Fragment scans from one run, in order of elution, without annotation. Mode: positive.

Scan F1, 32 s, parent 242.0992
Large, 40-100%: 81.0700; 84.0445; 86.0964; 87.0440; 90.9485; 95.0491; 99.0440; 109.0648; 123.0805; 125.0962; 127.0768; 132.1018; 137.0598; 145.9663; 151.0753; 167.0699; 179.0699; 191.9722; 193.1391; 197.1293; 207.1017; 223.0611; 224.0945; 225.0745. Medium, 10-40%: 83.0499; 97.0647; 107.0866; 111.0452; 121.0661; 149.0978; 149.9628; 153.0554; 156.0654; 161.9626; 165.0568; 207.0676.

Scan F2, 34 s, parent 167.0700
Large, 40-100%: 84.9597; 120.0808; 167.0701. Medium, 10-40%: 102.9702; 121.0842. Small, 0-10%: 56.9652; 79.0543; 81.0700; 83.0493; 85.0284; 91.0540; 93.0698; 95.0491; 95.0855; 97.0646; 103.0541; 105.9629; 107.0491; 107.0856; 109.0285; 109.0648; 111.0441; 116.9661; 120.9808; 121.0649; 123.0441; 123.0804; 125.0598; 131.0493; 139.0754; 139.9824; 140.0707; 141.0547; 143.9966; 149.0598; 151.0389.

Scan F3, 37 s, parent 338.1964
Large, 40-100%: 105.0698; 122.0964. Medium, 10-40%: 121.0648; 139.0520; 206.0924. Small, 0-10%: 69.0342; 70.0656; 72.0811; 83.0497; 84.0812; 85.0290; 87.0446; 95.0496; 97.0292; 97.0656; 99.0445; 101.0604; 106.0742; 113.0605; 116.0715; 120.0821; 123.1005; 125.0608; 127.0401; 138.0931; 139.0408; 151.0406; 157.0511; 165.0562; 167.0708; 178.7908; 181.0497; 208.0849; 289.1234; 321.1491; 321.1837.

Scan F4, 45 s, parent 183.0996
Large, 40-100%: 183.0992. Medium, 10-40%: 113.9637; 125.0597; 131.9743. Small, 0-10%: 72.0809; 72.9373; 81.0700; 84.9597; 90.9475; 93.0697; 95.0490; 95.0854; 97.0647; 99.0440; 109.0647; 111.0804; 113.0595; 114.9561; 117.9797; 121.0648; 123.0442; 123.0805; 136.0756; 137.0600; 139.0754; 141.0547; 141.9587; 141.9769; 149.0597; 153.0545; 159.9690; 164.0700; 165.0547; 165.0895; 166.0857; 167.0700.

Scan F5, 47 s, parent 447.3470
Large, 40-100%: 188.0707. Medium, 10-40%: 146.0617; 205.0981. Small, 0-10%: 130.0514; 217.0762; 237.8372; 245.0713; 326.9651; 354.9226.

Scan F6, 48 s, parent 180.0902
Large, 40-100%: 171.0853. Medium, 10-40%: 105.0699; 107.0855; 118.0462; 125.0961; 135.0806; 136.1120; 144.0619; 162.0798. Small, 0-10%: 56.9652; 71.0494; 79.0544; 83.0493; 85.0283; 93.0698; 95.0491; 99.0441; 109.0408; 111.0437; 111.9684; 121.0646; 123.0439; 125.0596; 127.0528; 129.9804; 135.0582; 136.0757; 139.0771; 139.9839; 147.0457; 151.0718; 153.0564; 163.0773; 164.0724; 174.9850; 180.0929.

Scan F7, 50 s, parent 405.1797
Large, 40-100%: 217.0744; 245.0691. Medium, 10-40%: 199.0642; 227.0586; 246.0724; 263.0795. Small, 0-10%: 84.9606; 143.1080; 151.0389; 181.0536; 200.0683; 218.0779; 228.0659; 235.0850; 256.1235; 303.0851; 323.1523; 341.1632; 342.1725; 359.1735; 360.1824.

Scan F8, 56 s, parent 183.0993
Large, 40-100%: 183.0992. Medium, 10-40%: 113.9637; 125.0597; 131.9743. Small, 0-10%: 67.0549; 72.9373; 81.0707; 84.9597; 85.0647; 90.9477; 93.0698; 95.0491; 95.0854; 97.0647; 99.0439; 102.9711; 109.0659; 111.0803; 114.9668; 116.9724; 117.9801; 121.0647; 123.0442; 123.0803; 137.0600; 137.0959; 139.0755; 141.9586; 141.9797; 143.9969; 149.0596; 153.0554; 155.0703; 159.9690; 165.0893; 167.0726.

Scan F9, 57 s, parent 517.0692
Large, 40-100%: 343.9975. Medium, 10-40%: 265.9858; 345.0020; 362.0143. Small, 0-10%: 97.0293; 131.9973; 139.0401; 203.9758; 210.9699; 222.9705; 223.9787; 237.9579; 239.0985; 264.9830; 277.9917; 301.9893; 314.9976; 334.0158; 338.0121; 340.0219; 343.9592; 361.9731; 363.0181; 476.0444.

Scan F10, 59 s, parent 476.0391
Large, 40-100%: 144.0808; 343.9974. Medium, 10-40%: 161.1093; 345.0070; 362.0127. Small, 0-10%: 72.0694; 76.9579; 338.6693; 362.4388.

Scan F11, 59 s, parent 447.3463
Large, 40-100%: 144.0808. Medium, 10-40%: 139.0404; 161.1080. Small, 0-10%: 58.0015; 81.9467; 97.0293; 158.9134; 181.0842; 251.0948.

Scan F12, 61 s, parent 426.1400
Large, 40-100%: 123.0441; 139.0390; 140.0424. Medium, 10-40%: 124.0474; 125.0504; 141.0457; 147.0459; 165.0546; 166.0604; 167.0620; 291.0869; 292.0894; 293.0914. Small, 0-10%: 73.0292; 86.0968; 97.0293; 133.0659; 137.0609; 142.0480; 148.0474; 149.0513; 151.0406; 161.0607; 163.0406; 181.0862; 189.0547; 195.0645; 203.0725; 207.0678; 208.0709; 209.0718; 225.1129; 265.1085; 294.0986; 295.0981; 401.8574.

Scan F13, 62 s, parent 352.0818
Large, 40-100%: 139.0391; 181.0836. Medium, 10-40%: 123.0454; 139.0479; 147.0452; 195.0665; 286.0631. Small, 0-10%: 73.0293; 99.0448; 107.0501; 109.0659; 120.0820; 121.0658; 165.0559; 182.0876; 186.2176; 201.0941; 271.0576; 273.0781; 287.0454; 301.2435; 335.1151.

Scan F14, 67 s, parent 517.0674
Large, 40-100%: 343.9973. Medium, 10-40%: 345.0019; 362.0075. Small, 0-10%: 123.0451; 139.0408; 194.9765; 204.9814; 205.9679; 210.9713; 212.9867; 222.9714; 223.9764; 237.9558; 240.9813; 241.9888; 252.9791; 264.9785; 265.9904; 266.9965; 277.9861; 278.9948; 297.9978; 301.9897; 314.9933; 316.0017; 317.0107; 325.0000; 334.0121; 338.0130; 343.9585; 346.0093; 363.0205; 398.0138; 476.0388; 477.0478; 494.0579.

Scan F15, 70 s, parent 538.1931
Large, 40-100%: 303.0853. Medium, 10-40%: 151.0389; 304.0887. Small, 0-10%: 123.0440; 139.0391; 147.0458; 152.0445; 163.0409; 165.0547; 181.0495; 193.0524; 285.0793; 305.0960.

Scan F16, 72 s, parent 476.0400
Large, 40-100%: 343.9978. Medium, 10-40%: 265.9909; 345.0077; 362.0149. Small, 0-10%: 123.0451; 131.8930; 135.9449; 139.0396; 149.8798; 183.0285; 194.9760; 217.1454; 277.9894; 279.0893; 314.9987; 316.0035; 334.0128.

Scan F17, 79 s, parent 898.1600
Large, 40-100%: 343.9973. Medium, 10-40%: 264.9826; 325.0052; 345.0012; 476.0488. Small, 0-10%: 53.0303; 123.0451; 139.0403; 252.9811; 265.9878; 266.9961; 277.9907; 291.0899; 292.1369; 294.9935; 297.7393; 359.0428; 362.0121; 363.0192; 375.7716; 375.8202; 386.0103; 478.0435; 494.0610; 515.7535; 647.7631.

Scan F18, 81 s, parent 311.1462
Large, 40-100%: 151.0390. Medium, 10-40%: 85.0291; 125.0606; 139.0406. Small, 0-10%: 70.0660; 71.0497; 71.0862; 73.0293; 95.0496; 97.0290; 99.0448; 101.0605; 105.0701; 109.0291; 109.0660; 111.0451; 121.0655; 123.0451; 123.0813; 125.0971; 127.0399; 130.0875; 137.0979; 145.0508; 153.0559; 167.0721; 169.0516; 263.3106; 267.1232; 293.1039; 293.1416; 294.1074; 294.1380; 295.0839; 295.1188; 305.7262.

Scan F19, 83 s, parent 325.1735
Large, 40-100%: 207.1128. Medium, 10-40%: 55.0547; 101.0597; 181.0494; 208.1159; 225.1234. Small, 0-10%: 59.0499; 69.0343; 71.0495; 81.0338; 81.0705; 82.0655; 83.0492; 95.0496; 97.0290; 99.0445; 107.0615; 109.0284; 121.0658; 123.0446; 139.0507; 151.0756; 155.0719; 163.0771; 182.0556; 189.1026; 191.0700; 233.0156; 239.0607; 244.9769; 247.1186; 263.0957; 285.0678; 285.9807; 307.1171; 308.1201.

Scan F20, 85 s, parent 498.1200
Large, 40-100%: 255.0317; 293.0880; 297.1301; 299.1447; 379.0836. Medium, 10-40%: 123.0448; 137.0614; 139.0406; 223.0963; 225.0747; 244.0418; 272.0502; 275.0757; 299.1140; 320.0762; 337.0770; 378.0836. Small, 0-10%: 85.0287; 87.0054; 169.1253; 169.8007; 179.0358; 283.1198; 295.1172; 298.1362; 300.1551; 342.6611; 399.8496; 471.5212.

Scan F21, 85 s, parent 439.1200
Large, 40-100%: 139.0391; 289.0698. Medium, 10-40%: 137.0234; 151.0390; 290.0741. Small, 0-10%: 91.0629; 97.0292; 111.0454; 123.0457; 127.0397; 135.0456; 140.0424; 141.0667; 152.0436; 163.0407; 167.0718; 181.0521; 197.0943; 207.1422; 223.0937; 225.0765; 225.1120; 237.1130; 238.1144; 239.0916; 239.1283; 241.1080; 259.0959; 289.0403; 290.2574; 291.0847; 307.0813.

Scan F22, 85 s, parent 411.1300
Large, 40-100%: 124.0886; 136.0632; 139.0409; 204.0473; 223.0972. Medium, 10-40%: 73.0290; 108.0449; 109.0290; 123.0446; 123.9090; 124.0408; 125.0608; 137.0607; 154.9272; 162.0424; 167.0717; 181.0513; 196.0852; 197.0940; 211.0969; 281.1028; 288.0573; 319.1198; 393.1338.

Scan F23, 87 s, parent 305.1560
Large, 40-100%: 305.1559. Medium, 10-40%: 123.0441; 139.0390; 155.0338. Small, 0-10%: 85.0291; 97.0293; 99.0440; 109.0657; 111.0451; 124.0489; 125.0596; 127.0392; 127.0760; 135.0457; 137.0234; 137.0611; 149.0968; 151.0391; 156.0371; 163.0387; 165.0929; 167.0360; 219.1152; 241.0502; 251.1300; 253.1107; 263.9051; 269.1411; 289.0697.

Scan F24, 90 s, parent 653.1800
Large, 40-100%: 96.0443; 112.0392; 126.0550; 162.0759; 242.0478; 273.1074. Medium, 10-40%: 84.0443; 144.0668; 153.0677; 177.0685; 195.0792; 201.0249; 213.0873; 284.0581; 312.0576. Small, 0-10%: 68.0859; 102.0317; 153.0562; 210.0239; 217.1608; 243.0543; 252.0343; 274.1138; 285.0652; 414.3803; 502.2789.

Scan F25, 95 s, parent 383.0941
Large, 40-100%: 225.0907; 249.1119; 301.1060; 319.1169; 329.1009; 337.1281. Medium, 10-40%: 137.0612; 182.0733; 187.0772; 197.0963; 201.0909; 213.0929; 219.1015; 231.1010; 253.0893; 255.1062; 257.1176; 259.0997; 269.0846; 293.1413; 297.0778; 320.1255. Small, 0-10%: 185.0825; 193.0879; 195.0818; 210.0704; 218.0961; 233.1199; 239.1094; 241.0896; 242.0956; 243.1038; 270.0879; 285.1160; 330.1080; 349.1324.

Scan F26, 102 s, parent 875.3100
Large, 40-100%: 501.1579. Medium, 10-40%: 185.0809; 397.1451; 502.1618. Small, 0-10%: 115.0401; 151.0402; 153.0562; 167.0721; 170.0592; 194.0588; 209.0842; 227.0931; 235.0952; 274.0493; 398.1114; 398.1573; 399.1628; 399.2080; 503.1715; 671.4154.

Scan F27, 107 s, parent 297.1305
Large, 40-100%: 297.1348. Medium, 10-40%: 99.0440. Small, 0-10%: 73.0292; 81.0706; 95.0492; 95.0863; 97.0657; 109.0648; 111.0805; 121.0662; 123.0429; 123.0819; 125.0976; 135.0806; 137.0615; 139.0398; 151.0759; 153.0561; 153.0927; 155.0316; 163.0772; 165.0924; 177.0932; 179.0706; 180.1045; 181.0494; 181.0855; 194.0578; 209.0814; 249.1154; 251.0942; 263.0898; 263.1306; 279.1254; 280.1222; 281.1408.

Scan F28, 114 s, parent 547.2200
Large, 40-100%: 269.1352. Medium, 10-40%: 269.1048; 270.1390; 301.0723. Small, 0-10%: 85.0290; 105.0711; 153.0563; 167.0718; 181.0500; 181.0875; 249.1158; 251.0946; 251.1268; 267.0875; 267.1236; 268.1273; 269.0763; 271.1191; 279.0934; 302.0812; 303.0750.

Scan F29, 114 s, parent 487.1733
Large, 40-100%: 209.0792; 301.0720. Medium, 10-40%: 85.0284; 103.0389; 127.0390; 145.0495; 181.0859; 210.0827; 223.0965; 247.0963; 261.1118; 265.1063; 289.1064; 302.0748. Small, 0-10%: 81.0336; 97.0285; 99.0440; 109.0285; 146.0690; 169.0494; 182.0897; 187.0599; 187.0754; 191.0702; 193.0860; 195.1017; 211.0961; 215.0703; 219.1015; 229.0875; 235.0958; 263.0905; 266.1100; 290.1096; 303.0681; 307.1167.

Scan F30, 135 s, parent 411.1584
Large, 40-100%: 233.1167; 249.1116. Medium, 10-40%: 85.0284; 97.0283; 145.0649; 173.0959; 187.0753; 201.0910; 234.1205; 250.1148. Small, 0-10%: 69.0337; 81.0342; 95.0500; 97.0657; 99.0439; 109.0295; 127.0389; 131.0854; 145.0499; 158.0742; 159.0804; 161.0978; 167.0696; 173.0624; 189.0908; 192.0778; 193.0875; 202.0976; 204.0809; 205.0874; 217.0883; 219.1014; 221.1200; 231.1045; 320.1069; 393.1953.

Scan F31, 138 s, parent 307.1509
Large, 40-100%: 69.0337; 85.0284; 95.0490; 95.0853; 99.0440; 103.0388; 109.0647; 119.0856; 121.0647; 123.0804; 125.0596; 127.0388; 135.0803; 149.0961; 167.0701; 181.0494; 267.1562. Medium, 10-40%: 71.0493; 83.0492; 93.0698; 97.0647; 99.0802; 107.0856; 109.1011; 111.0803; 125.0960; 133.1012; 137.0965; 145.1009; 153.0932; 163.1116; 165.0907; 208.0966; 209.1201; 291.1235; 291.1624.

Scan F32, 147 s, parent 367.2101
Large, 40-100%: 367.2153. Small, 0-10%: 71.0499; 93.0698; 95.0490; 95.0855; 97.0646; 99.0440; 107.0856; 109.0647; 111.0805; 121.0662; 123.0804; 125.0598; 125.0958; 127.0751; 135.0805; 137.0600; 137.0979; 139.0519; 141.0926; 149.0962; 151.0758; 165.0909; 167.0695; 167.1068; 183.1014; 211.0975; 235.0935; 251.0883; 309.1339; 309.1720; 331.1943; 349.1667; 349.2048; 351.1763; 351.2171.

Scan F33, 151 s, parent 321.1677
Large, 40-100%: 321.1720. Small, 0-10%: 59.0499; 71.0494; 81.0698; 83.0492; 93.0699; 95.0491; 95.0855; 97.0648; 99.0440; 101.0596; 107.0855; 109.0647; 111.0803; 119.0869; 121.0646; 121.1014; 123.0805; 125.0596; 125.0962; 127.0770; 135.0805; 137.0597; 147.0804; 149.0960; 151.0774; 153.0912; 159.0822; 163.0773; 165.0912; 167.0723; 177.0913; 181.0495; 189.0913; 227.1308; 305.1409.

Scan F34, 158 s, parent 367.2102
Large, 40-100%: 367.2155. Small, 0-10%: 71.0494; 83.0492; 85.0648; 93.0698; 95.0490; 95.0854; 99.0440; 99.0802; 107.0855; 109.0648; 111.0816; 121.0650; 121.1013; 123.0806; 125.0596; 125.0962; 127.0754; 135.0806; 137.0965; 139.0754; 149.0962; 151.0758; 153.0908; 165.0910; 167.1090; 181.0856; 183.1019; 211.0941; 225.1132; 251.0887; 253.1049; 315.0849; 349.1659; 349.2047; 351.2159.

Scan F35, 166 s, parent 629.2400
Large, 40-100%: 181.0495. Medium, 10-40%: 151.0389; 163.0753; 167.0701; 195.1017; 209.0807; 213.1121. Small, 0-10%: 69.0342; 85.0290; 95.0495; 107.0503; 123.0449; 135.0813; 137.0599; 140.0488; 149.0604; 153.0556; 155.0724; 164.0802; 177.0547; 179.0727; 182.0529; 191.0731; 199.0600; 207.0671; 211.1004; 214.1187; 255.0856; 271.1003; 285.1140; 287.1483; 297.1158; 301.1110; 325.0974; 343.1088; 447.3553.

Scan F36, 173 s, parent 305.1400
Large, 40-100%: 71.0500; 81.0701; 85.0648; 93.0698; 95.0490; 95.0854; 97.0649; 99.0441; 107.0856; 109.0648; 119.0856; 121.0649; 121.1012; 122.0601; 123.0804; 125.0597; 125.0962; 133.1013; 135.0805; 141.0929; 145.1011; 149.0962; 150.0552; 153.0929; 161.0961; 163.1117; 165.0915; 181.0495; 272.1276; 288.1953; 289.1561. Medium, 10-40%: 111.0816; 137.0962; 147.0823; 175.1142; 290.1430.

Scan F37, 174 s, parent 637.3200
Large, 40-100%: 344.1725. Medium, 10-40%: 343.1651; 345.1761; 637.3229. Small, 0-10%: 87.0446; 89.0605; 93.0701; 95.0495; 121.0662; 123.0449; 123.0809; 125.0608; 135.0813; 137.0611; 153.0560; 155.0717; 167.0719; 179.0719; 181.0518; 183.0655; 197.0471; 271.1477; 285.1632; 323.1863; 329.1552; 344.1344; 351.1830; 469.2590; 470.2721; 512.2502.

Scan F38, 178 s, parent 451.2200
Large, 40-100%: 89.0607; 93.0711; 95.0501; 99.0452; 107.0869; 109.0663; 121.0664; 123.0822; 125.0599; 125.0980; 137.0619; 149.0983; 151.0409; 151.0777; 153.0934; 155.0730; 165.0933; 167.0729; 181.0527; 184.0766; 209.0840. Medium, 10-40%: 67.0553; 83.0501; 85.0659; 97.0660; 101.0609; 111.0821; 123.0452; 133.0878; 135.0825; 137.0983; 141.0933; 179.0726; 183.1044; 209.1211; 335.1516.

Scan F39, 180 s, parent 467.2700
Large, 40-100%: 467.2697. Medium, 10-40%: 99.0441. Small, 0-10%: 69.0343; 81.0699; 85.0282; 85.0655; 89.0603; 93.0706; 95.0500; 95.0862; 97.0657; 103.0388; 107.0855; 109.0650; 109.1024; 123.0442; 123.0803; 125.0961; 127.0391; 135.0820; 137.0612; 137.1342; 139.0769; 145.0513; 149.0960; 153.0928; 163.0618; 165.0919; 167.0713; 207.1031; 251.1251; 267.1607; 309.1713; 351.1830; 447.3555; 449.2597.

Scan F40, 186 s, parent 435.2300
Large, 40-100%: 59.0494; 81.0700; 83.0856; 93.0700; 95.0500; 95.0854; 97.0648; 99.0439; 107.0867; 109.0661; 111.0805; 121.0663; 123.0819; 125.0961; 137.0596; 141.0913; 149.0964; 151.0774; 153.0909; 167.0699; 181.0495; 189.1146; 213.1152; 227.1313; 245.1419. Medium, 10-40%: 105.0701; 111.0440; 127.0755; 133.1031; 135.0803; 137.0964; 149.0600; 165.0931; 209.0810; 251.1266; 417.2272.

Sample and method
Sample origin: Homo sapiens
Mass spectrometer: Q Exactive
Preparation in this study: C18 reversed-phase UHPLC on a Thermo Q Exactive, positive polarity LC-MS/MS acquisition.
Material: feces
Method: C18 RP-UHPLC, positive mode, Q Exactive
Study: ONR HumanStudy
Keywords: Sleep
